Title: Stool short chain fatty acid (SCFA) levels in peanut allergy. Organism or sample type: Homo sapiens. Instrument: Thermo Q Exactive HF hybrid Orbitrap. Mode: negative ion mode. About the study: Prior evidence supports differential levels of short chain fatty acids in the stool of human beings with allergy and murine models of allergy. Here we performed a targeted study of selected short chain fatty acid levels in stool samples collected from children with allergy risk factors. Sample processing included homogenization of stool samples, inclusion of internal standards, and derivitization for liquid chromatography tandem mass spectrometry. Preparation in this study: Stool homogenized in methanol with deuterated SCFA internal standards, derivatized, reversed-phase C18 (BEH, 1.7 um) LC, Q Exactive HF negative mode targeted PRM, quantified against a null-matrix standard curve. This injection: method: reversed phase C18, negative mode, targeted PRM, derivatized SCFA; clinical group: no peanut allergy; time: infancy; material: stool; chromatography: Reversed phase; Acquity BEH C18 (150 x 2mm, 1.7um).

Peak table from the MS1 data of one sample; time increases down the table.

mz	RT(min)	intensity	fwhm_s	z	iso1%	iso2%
256.937	4.67	5.8e3	2	-	-	-
207.976	4.67	5.8e3	1	-	-	-
357.858	4.67	5.3e3	3	-	-	-
190.904	4.67	5.0e3	5	-	-	-
327.860	4.68	6.7e3	3	-	-	-
264.929	4.68	6.2e3	4	-	-	-
328.895	4.69	1.7e4	65	-	-	-
353.857	4.69	8.1e3	6	-	-	-
164.895	4.69	7.5e3	33	-	-	-
365.903	4.69	6.7e3	2	-	-	-
281.855	4.69	6.4e3	4	-	-	-
391.889	4.69	6.3e3	7	-	-	-
284.955	4.69	5.6e3	4	-	-	-
254.079	4.69	2.7e4	4	-	-	-
317.094	4.69	2.1e4	3	-	-	-
199.899	4.69	1.9e4	6	-	-	-
166.014	4.69	8.3e3	3	-	-	-
300.920	4.69	6.8e3	10	-	-	-
362.942	4.69	5.4e3	5	-	-	-
460.858	4.70	7.2e3	18	-	-	-
179.981	4.70	7.2e3	1	-	-	-
240.925	4.70	6.0e3	3	-	-	-
179.902	4.70	5.3e3	3	-	-	-
395.962	4.70	5.2e3	2	-	-	-
493.120	4.70	1.1e4	4	-	-	-
309.880	4.70	6.5e3	5	-	-	-
290.075	4.70	6.1e3	2	-	-	-
271.902	4.70	5.6e3	12	-	-	-
223.918	4.70	5.1e3	3	-	-	-
181.154	4.70	2.3e4	4	-	-	-
416.132	4.70	1.2e4	4	-	-	-
226.899	4.70	7.7e3	8	-	-	-
334.881	4.70	7.3e3	9	-	-	-
222.906	4.71	7.9e3	26	-	-	-
187.934	4.71	7.0e3	6	-	-	-
215.926	4.71	7.0e3	9	-	-	-
159.886	4.71	6.6e3	5	-	-	-
207.976	4.71	5.4e3	3	-	-	-
336.891	4.71	5.3e3	3	-	-	-
296.891	4.71	5.2e3	3	-	-	-
